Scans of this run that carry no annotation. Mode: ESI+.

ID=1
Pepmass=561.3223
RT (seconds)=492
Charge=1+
# m/z	INTENSITY
561.3203	1000

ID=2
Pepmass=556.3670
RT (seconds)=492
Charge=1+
# m/z	INTENSITY
80.0755	124
125.0223	181
173.9159	137
195.8681	119
197.2322	138
199.8587	117
235.1386	134
257.1731	1000
401.0896	122
538.0588	138
551.9917	313

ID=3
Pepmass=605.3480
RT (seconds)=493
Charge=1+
# m/z	INTENSITY
605.3466	1000

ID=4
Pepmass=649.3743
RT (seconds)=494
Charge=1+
# m/z	INTENSITY
649.3727	1000

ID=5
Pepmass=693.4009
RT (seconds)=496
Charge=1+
# m/z	INTENSITY
693.3977	1000
693.5466	32

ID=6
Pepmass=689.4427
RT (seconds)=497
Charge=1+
# m/z	INTENSITY
689.4396	1000
689.5408	34

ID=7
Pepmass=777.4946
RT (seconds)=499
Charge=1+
# m/z	INTENSITY
777.4912	1000
777.6136	34
777.6675	28

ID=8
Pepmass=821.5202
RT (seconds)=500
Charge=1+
# m/z	INTENSITY
507.2726	6
821.5167	1000

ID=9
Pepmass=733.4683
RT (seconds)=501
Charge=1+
# m/z	INTENSITY
733.4655	1000

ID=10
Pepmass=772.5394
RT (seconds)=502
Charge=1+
# m/z	INTENSITY
133.0844	81
146.0771	48
152.0770	50
165.8475	50
172.1851	49
173.8100	52
214.9151	50
277.9096	47
278.7225	48
323.2552	1000
407.2901	52
571.8008	48
688.2668	52
751.0975	48

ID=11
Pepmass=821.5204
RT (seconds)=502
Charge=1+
# m/z	INTENSITY
507.2708	7
821.5165	1000

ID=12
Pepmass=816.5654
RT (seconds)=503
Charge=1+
# m/z	INTENSITY
63.0714	103
110.0542	97
133.0839	80
190.9945	67
264.3047	75
288.0990	73
304.8448	71
323.2555	1000
370.9185	69
391.7572	70
566.1467	97
584.6158	66
640.5416	68
654.3036	75

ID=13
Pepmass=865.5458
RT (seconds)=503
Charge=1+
# m/z	INTENSITY
865.5423	1000

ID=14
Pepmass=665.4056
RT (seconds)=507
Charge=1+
# m/z	INTENSITY
665.4028	1000

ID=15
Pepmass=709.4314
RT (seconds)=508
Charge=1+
# m/z	INTENSITY
709.4286	1000

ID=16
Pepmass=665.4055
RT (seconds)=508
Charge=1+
# m/z	INTENSITY
664.3632	25
665.4025	1000
665.5427	29

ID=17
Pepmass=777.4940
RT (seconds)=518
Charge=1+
# m/z	INTENSITY
67.9001	9
84.9193	8
149.9913	9
240.0352	10
268.2595	8
277.7244	9
339.3442	8
394.8884	8
517.8928	8
555.3235	8
596.7575	8
697.0903	8
719.4360	14
777.4900	1000

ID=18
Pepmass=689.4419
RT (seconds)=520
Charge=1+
# m/z	INTENSITY
163.0143	5
416.7864	6
505.3370	5
589.3487	6
689.4390	1000

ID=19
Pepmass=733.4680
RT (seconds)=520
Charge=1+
# m/z	INTENSITY
50.9601	6
75.9437	7
111.8819	7
127.0570	8
141.1810	7
177.8060	7
239.8308	7
272.2224	8
315.8680	7
355.0676	7
438.8682	7
481.3626	6
733.4642	1000

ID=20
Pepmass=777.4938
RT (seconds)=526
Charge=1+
# m/z	INTENSITY
777.4911	1000
777.6141	37
777.6672	37

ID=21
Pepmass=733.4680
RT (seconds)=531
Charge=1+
# m/z	INTENSITY
50.0021	9
76.9200	10
117.8950	8
376.3261	8
385.9284	8
419.0344	8
528.6083	8
591.3284	12
640.8871	8
733.4653	1000

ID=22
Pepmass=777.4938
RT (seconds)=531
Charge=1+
# m/z	INTENSITY
74.0505	9
76.1070	7
95.9692	6
123.9234	8
196.8335	6
268.0589	7
324.8695	7
404.7454	6
479.2389	12
548.9775	6
585.8146	7
629.3905	6
688.6374	6
777.4902	1000

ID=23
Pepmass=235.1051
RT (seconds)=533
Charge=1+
# m/z	INTENSITY
111.0528	217
151.0380	582
152.0413	24
235.1047	1000

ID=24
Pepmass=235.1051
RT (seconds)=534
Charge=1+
# m/z	INTENSITY
111.0528	170
151.0380	473
152.0412	11
235.1046	1000

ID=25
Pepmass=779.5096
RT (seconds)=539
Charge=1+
# m/z	INTENSITY
778.4957	53
779.5066	1000

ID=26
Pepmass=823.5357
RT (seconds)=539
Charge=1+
# m/z	INTENSITY
67.0253	6
79.9997	6
145.8427	6
183.8750	6
235.2827	6
358.2365	6
409.4991	6
433.7682	6
434.0971	6
496.8457	8
640.1420	6
676.7745	6
709.5620	6
823.5319	1000

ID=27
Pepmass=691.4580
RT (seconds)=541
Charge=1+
# m/z	INTENSITY
402.0528	7
503.2927	6
691.4561	1000

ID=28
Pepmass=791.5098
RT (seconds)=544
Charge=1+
# m/z	INTENSITY
463.2449	6
761.4965	8
762.4850	5
791.5065	1000

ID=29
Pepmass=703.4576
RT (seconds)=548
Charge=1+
# m/z	INTENSITY
703.4551	1000

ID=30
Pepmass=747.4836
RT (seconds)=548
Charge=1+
# m/z	INTENSITY
717.4637	5
747.4813	1000

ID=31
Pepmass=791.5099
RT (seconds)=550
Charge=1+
# m/z	INTENSITY
463.2480	7
761.4919	9
791.5074	1000

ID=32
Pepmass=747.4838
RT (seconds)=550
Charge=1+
# m/z	INTENSITY
419.2201	10
717.4644	8
718.4614	5
747.4814	1000

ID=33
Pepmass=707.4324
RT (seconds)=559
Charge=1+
# m/z	INTENSITY
104.1060	8
165.0715	8
208.1602	8
251.9695	9
284.7858	8
291.1926	8
298.1660	8
298.8041	8
315.8289	7
393.2082	15
575.3689	34
576.3675	15
707.4319	1000

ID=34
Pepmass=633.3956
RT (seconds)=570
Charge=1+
# m/z	INTENSITY
290.1557	96
487.3153	116
617.3835	1000

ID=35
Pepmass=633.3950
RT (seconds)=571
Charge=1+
# m/z	INTENSITY
69.0572	137
73.0415	114
73.9995	146
107.0258	141
124.9992	117
180.9426	124
301.8674	123
373.6691	137
375.7789	194
456.7965	136
487.3204	153
527.3452	241
617.3826	1000
628.1528	135

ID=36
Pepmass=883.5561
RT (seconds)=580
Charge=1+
# m/z	INTENSITY
883.5528	1000
883.7023	39
883.7667	40

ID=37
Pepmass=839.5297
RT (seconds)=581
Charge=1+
# m/z	INTENSITY
839.5270	1000
839.6617	41
839.7262	37

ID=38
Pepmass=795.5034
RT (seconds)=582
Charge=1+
# m/z	INTENSITY
795.5007	1000

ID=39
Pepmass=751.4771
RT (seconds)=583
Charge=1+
# m/z	INTENSITY
751.4749	1000
751.5911	28
751.6436	31

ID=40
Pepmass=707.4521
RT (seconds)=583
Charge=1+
# m/z	INTENSITY
707.4492	1000
707.5551	40
707.6022	32

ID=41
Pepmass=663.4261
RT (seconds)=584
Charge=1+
# m/z	INTENSITY
663.4246	1000

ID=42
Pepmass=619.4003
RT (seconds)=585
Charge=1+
# m/z	INTENSITY
619.3976	1000

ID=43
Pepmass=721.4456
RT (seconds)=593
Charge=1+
# m/z	INTENSITY
142.0308	200
164.0534	208
296.9165	201
337.6544	193
454.7719	191
521.2906	1000
522.2860	486

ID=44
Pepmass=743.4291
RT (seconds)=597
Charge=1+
# m/z	INTENSITY
323.0825	51
367.1103	96
411.1369	91
455.1599	74
499.1904	52
531.3839	53
543.2135	240
601.4252	140
637.3577	33
645.4464	33
663.4606	605
664.4671	58
725.4180	72
743.4267	1000

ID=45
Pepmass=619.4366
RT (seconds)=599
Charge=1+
# m/z	INTENSITY
585.3973	9
619.4371	1000

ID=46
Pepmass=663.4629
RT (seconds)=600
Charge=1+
# m/z	INTENSITY
306.7446	5
663.4614	1000

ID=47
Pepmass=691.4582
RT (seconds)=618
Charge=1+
# m/z	INTENSITY
691.4721	1000
691.6485	27

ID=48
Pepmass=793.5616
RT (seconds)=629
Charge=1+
# m/z	INTENSITY
793.5582	1000
793.6818	42
793.7415	40

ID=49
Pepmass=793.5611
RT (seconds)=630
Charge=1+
# m/z	INTENSITY
793.5582	1000

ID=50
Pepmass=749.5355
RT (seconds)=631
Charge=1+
# m/z	INTENSITY
749.5325	1000
749.6472	28
749.6989	27

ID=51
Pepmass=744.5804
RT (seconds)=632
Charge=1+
# m/z	INTENSITY
743.4858	391
743.5982	15
744.4889	1000
744.6027	33
744.6547	34

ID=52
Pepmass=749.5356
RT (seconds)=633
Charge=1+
# m/z	INTENSITY
749.5323	1000
749.6985	26

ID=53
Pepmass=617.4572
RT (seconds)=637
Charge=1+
# m/z	INTENSITY
617.4555	1000

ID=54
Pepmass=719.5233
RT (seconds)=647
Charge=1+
# m/z	INTENSITY
719.5220	1000
719.6796	31

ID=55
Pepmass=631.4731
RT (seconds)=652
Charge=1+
# m/z	INTENSITY
630.4583	33
631.4705	1000

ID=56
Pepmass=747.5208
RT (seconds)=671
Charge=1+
# m/z	INTENSITY
747.5477	1000

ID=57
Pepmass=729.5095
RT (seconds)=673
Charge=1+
# m/z	INTENSITY
227.1982	5
729.5069	1000

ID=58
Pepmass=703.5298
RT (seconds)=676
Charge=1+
# m/z	INTENSITY
703.5280	1000
703.6318	37
703.6808	33

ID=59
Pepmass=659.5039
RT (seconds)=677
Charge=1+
# m/z	INTENSITY
658.4536	13
659.5018	1000

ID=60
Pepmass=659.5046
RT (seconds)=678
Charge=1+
# m/z	INTENSITY
659.5024	1000
659.5995	33
659.6403	31

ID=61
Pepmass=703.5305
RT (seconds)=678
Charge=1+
# m/z	INTENSITY
703.5275	1000
703.6312	33
703.6804	34

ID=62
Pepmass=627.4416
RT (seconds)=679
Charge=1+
# m/z	INTENSITY
627.4400	1000
627.5680	27

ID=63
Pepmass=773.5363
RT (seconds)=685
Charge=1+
# m/z	INTENSITY
573.3568	7
773.5333	1000

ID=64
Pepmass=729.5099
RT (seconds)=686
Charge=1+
# m/z	INTENSITY
529.3297	8
729.5071	1000

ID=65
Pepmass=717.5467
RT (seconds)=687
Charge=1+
# m/z	INTENSITY
129.9489	6
209.9592	6
212.1787	6
372.3475	6
458.8836	6
487.1254	6
510.0966	9
532.6465	6
537.3127	6
544.6484	6
545.8986	6
609.0110	6
637.9962	6
717.5441	1000

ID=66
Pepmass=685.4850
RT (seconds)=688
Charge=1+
# m/z	INTENSITY
485.3056	7
685.4818	1000

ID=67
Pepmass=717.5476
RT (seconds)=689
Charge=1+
# m/z	INTENSITY
129.9090	5
143.1743	5
205.0468	5
315.0647	5
526.8380	5
592.1105	7
717.5438	1000

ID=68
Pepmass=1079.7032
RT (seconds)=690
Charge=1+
# m/z	INTENSITY
86.0604	19
164.1254	18
228.8471	19
276.2051	20
380.2232	17
480.3541	18
501.2997	20
545.3279	21
658.5831	21
685.5183	19
814.2948	19
991.2536	19
1052.9916	21
1079.6997	1000

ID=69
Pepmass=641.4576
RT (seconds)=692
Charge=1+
# m/z	INTENSITY
641.4553	1000

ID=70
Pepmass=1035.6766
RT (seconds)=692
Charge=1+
# m/z	INTENSITY
75.9983	13
99.0383	13
117.0807	20
149.9054	13
197.8375	14
284.0150	15
501.3011	24
529.5020	22
545.3222	15
595.7840	17
817.2189	14
819.9039	14
1015.6661	15
1035.6742	1000

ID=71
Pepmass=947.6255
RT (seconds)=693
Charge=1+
# m/z	INTENSITY
55.9820	11
169.8137	11
197.8319	12
210.0351	11
310.7579	12
345.9207	11
390.6925	11
408.7360	12
409.0342	12
457.2747	23
691.0231	12
847.6466	12
935.0489	13
947.6207	1000

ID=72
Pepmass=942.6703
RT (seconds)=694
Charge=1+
# m/z	INTENSITY
69.9050	74
86.0675	61
95.9586	58
126.8981	58
131.9133	67
138.1134	62
148.9691	58
227.1987	1000
289.2680	63
318.3921	58
461.3456	65
584.7361	58
598.3533	61
657.1835	89

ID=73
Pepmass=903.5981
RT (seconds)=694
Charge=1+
# m/z	INTENSITY
65.9715	11
152.0221	10
153.1620	10
277.8664	10
282.1246	10
382.2786	9
413.2485	10
419.1516	10
471.7812	10
535.8517	10
680.5807	10
719.6082	12
724.5193	11
903.5944	1000

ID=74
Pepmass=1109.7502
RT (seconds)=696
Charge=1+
# m/z	INTENSITY
1109.7450	1000
1109.9471	62
1110.0479	46

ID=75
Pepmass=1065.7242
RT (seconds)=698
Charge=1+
# m/z	INTENSITY
1065.7185	1000
1065.9138	38
1066.0004	33

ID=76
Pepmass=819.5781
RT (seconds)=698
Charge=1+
# m/z	INTENSITY
117.9973	17
176.7811	18
186.8035	17
221.1738	16
454.7883	19
462.4268	18
661.3042	27
788.6390	18
819.5773	1000

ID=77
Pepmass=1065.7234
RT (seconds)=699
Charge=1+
# m/z	INTENSITY
101.9390	47
103.9154	43
103.9209	45
325.6931	49
493.5538	56
581.9454	50
654.5491	49
947.6162	51
973.0361	81
1065.7186	1000

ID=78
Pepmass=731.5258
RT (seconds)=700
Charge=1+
# m/z	INTENSITY
731.5223	1000

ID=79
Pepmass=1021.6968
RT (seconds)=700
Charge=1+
# m/z	INTENSITY
1021.6926	1000
1021.8721	48
1021.9587	44

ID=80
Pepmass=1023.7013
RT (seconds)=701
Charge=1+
# m/z	INTENSITY
1021.6927	1000
1021.9579	30
1023.6982	665

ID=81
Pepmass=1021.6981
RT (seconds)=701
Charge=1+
# m/z	INTENSITY
62.9384	118
74.9392	117
82.8799	111
97.1175	122
230.9363	115
263.3286	122
329.6905	115
347.2662	143
530.0446	123
578.8815	121
588.8466	121
658.1586	144
756.1897	138
1021.6927	1000

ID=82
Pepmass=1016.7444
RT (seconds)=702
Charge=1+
# m/z	INTENSITY
109.9535	37
181.2273	36
183.2238	37
239.2081	36
445.6828	36
637.0179	37
832.3832	35
842.6921	38
849.9961	37
884.2952	38
980.6766	1000
981.6791	908
981.8502	48
982.6853	245

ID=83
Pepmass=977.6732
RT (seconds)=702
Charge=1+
# m/z	INTENSITY
977.6674	1000
977.8340	56
977.9180	45

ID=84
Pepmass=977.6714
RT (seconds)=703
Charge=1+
# m/z	INTENSITY
977.6676	1000
977.8364	41
977.9180	39

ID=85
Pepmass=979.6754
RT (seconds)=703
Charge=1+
# m/z	INTENSITY
977.6669	1000
977.8345	48
977.9171	41
979.6725	647

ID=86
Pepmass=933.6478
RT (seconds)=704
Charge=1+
# m/z	INTENSITY
933.6414	1000
933.7990	46
933.8742	38

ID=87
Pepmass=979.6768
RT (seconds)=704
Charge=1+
# m/z	INTENSITY
57.0783	20
70.9617	16
73.9241	18
501.9348	20
504.1316	19
673.1194	21
786.8805	20
898.8466	20
979.6727	1000

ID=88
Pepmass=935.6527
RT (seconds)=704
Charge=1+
# m/z	INTENSITY
933.6414	1000
933.7991	33
933.8748	36
935.6473	744

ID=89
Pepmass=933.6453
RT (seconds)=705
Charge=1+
# m/z	INTENSITY
933.6415	1000
933.7995	47
933.8750	40

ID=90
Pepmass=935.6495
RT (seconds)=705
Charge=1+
# m/z	INTENSITY
933.6411	1000
933.7971	51
933.8742	41
935.6468	666

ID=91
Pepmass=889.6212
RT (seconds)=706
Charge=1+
# m/z	INTENSITY
889.6158	1000
889.7629	46
889.8336	40

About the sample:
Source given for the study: environmental samples
Acquired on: LTQ Orbitrap Elite
Sample: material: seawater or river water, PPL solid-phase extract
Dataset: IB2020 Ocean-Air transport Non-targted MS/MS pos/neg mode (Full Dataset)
